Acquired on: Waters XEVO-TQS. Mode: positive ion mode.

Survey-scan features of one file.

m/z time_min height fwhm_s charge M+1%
167.129 3.11 1.6e7 25 - -
165.337 3.11 1.6e7 28 - -
141.527 3.11 1.6e7 41 - -
184.667 3.11 1.4e7 25 - -
184.795 3.11 1.4e7 25 - -
200.924 3.11 1.3e7 60 - -
252.768 3.11 1.3e7 32 - -
124.118 3.16 6.2e7 19 - -
123.798 3.16 6.2e7 19 - -
183.963 3.16 5.8e7 19 - -
124.182 3.16 5.6e7 19 - -
184.091 3.16 5.6e7 19 - -
183.899 3.16 5.5e7 19 - -
183.771 3.16 5.5e7 19 - -
184.027 3.16 5.2e7 19 - -
183.707 3.16 5.0e7 19 - -
165.017 3.16 5.0e7 25 - -
183.835 3.16 5.0e7 19 - -
184.155 3.16 4.9e7 19 - -
164.697 3.16 4.9e7 22 - -
164.761 3.16 4.8e7 25 - -
164.825 3.16 4.7e7 25 - -
183.643 3.16 4.7e7 19 - -
123.606 3.16 4.7e7 19 - -
184.219 3.16 3.9e7 19 - -
164.569 3.16 3.9e7 25 - -
183.579 3.16 3.7e7 19 - -
123.542 3.16 3.6e7 19 - -
183.515 3.16 3.2e7 19 - -
141.719 3.16 2.4e7 28 - -
184.283 3.16 2.4e7 19 - -
123.478 3.16 2.3e7 19 - -
165.273 3.16 2.1e7 28 - -
124.310 3.16 1.7e7 19 - -
184.923 3.16 1.6e7 22 - -
184.859 3.16 1.6e7 25 - -
185.051 3.16 1.6e7 25 - -
184.987 3.16 1.5e7 22 - -
185.115 3.16 1.4e7 22 - -
164.441 3.16 1.4e7 28 - -
184.603 3.16 1.4e7 22 - -
184.731 3.16 1.3e7 25 - -
125.014 3.16 1.3e7 16 - -
184.347 3.16 1.3e7 16 - -
125.142 3.16 1.3e7 16 - -
250.720 3.16 1.3e7 32 - -
124.054 3.22 7.1e7 19 - -
123.990 3.22 7.0e7 19 - -
123.862 3.22 7.0e7 19 - -
123.926 3.22 6.8e7 22 - -
123.734 3.22 6.3e7 19 - -
123.670 3.22 5.7e7 19 - -
164.889 3.22 5.1e7 22 - -
164.953 3.22 5.0e7 25 - -
165.081 3.22 4.9e7 22 - -
164.633 3.22 4.9e7 22 - -
165.145 3.22 4.5e7 22 - -
124.246 3.22 3.7e7 25 - -
164.505 3.22 3.3e7 22 - -
165.209 3.22 3.3e7 25 - -
183.451 3.22 2.1e7 19 - -
265.953 3.22 1.9e7 13 - -
265.633 3.22 1.6e7 13 - -
124.822 3.22 1.6e7 16 - -
265.889 3.22 1.5e7 13 - -
265.825 3.22 1.5e7 13 - -
265.697 3.22 1.5e7 13 - -
266.017 3.22 1.5e7 13 - -
124.950 3.22 1.5e7 16 - -
306.789 3.22 1.4e7 13 - -
265.569 3.22 1.4e7 13 - -
306.853 3.22 1.4e7 13 - -
125.910 3.22 1.4e7 16 - -
322.470 3.22 1.4e7 19 - -
265.761 3.22 1.3e7 13 - -
322.982 3.22 1.3e7 22 - -
306.725 3.22 1.3e7 16 - -
140.119 3.37 1.3e8 43 - -
140.055 3.37 1.3e8 56 - -
139.991 3.37 1.3e8 59 - -
139.607 3.37 1.3e8 43 - -
139.671 3.37 1.3e8 53 - -
139.735 3.37 1.3e8 56 - -
139.799 3.37 1.3e8 59 - -
139.863 3.37 1.3e8 101 - -
139.927 3.37 1.3e8 56 - -
200.028 3.37 1.2e8 16 - -
199.836 3.37 1.2e8 16 - -
199.900 3.37 1.1e8 16 - -
199.964 3.37 1.1e8 16 - -
200.092 3.37 1.1e8 16 - -
199.772 3.37 1.1e8 16 - -
199.708 3.37 1.0e8 16 - -
200.156 3.37 9.7e7 16 - -
199.644 3.37 9.1e7 16 - -
199.580 3.37 8.8e7 16 - -
199.516 3.37 7.4e7 16 - -
200.220 3.37 7.4e7 16 - -
338.663 3.37 6.6e7 13 - -
199.452 3.37 4.8e7 16 - -
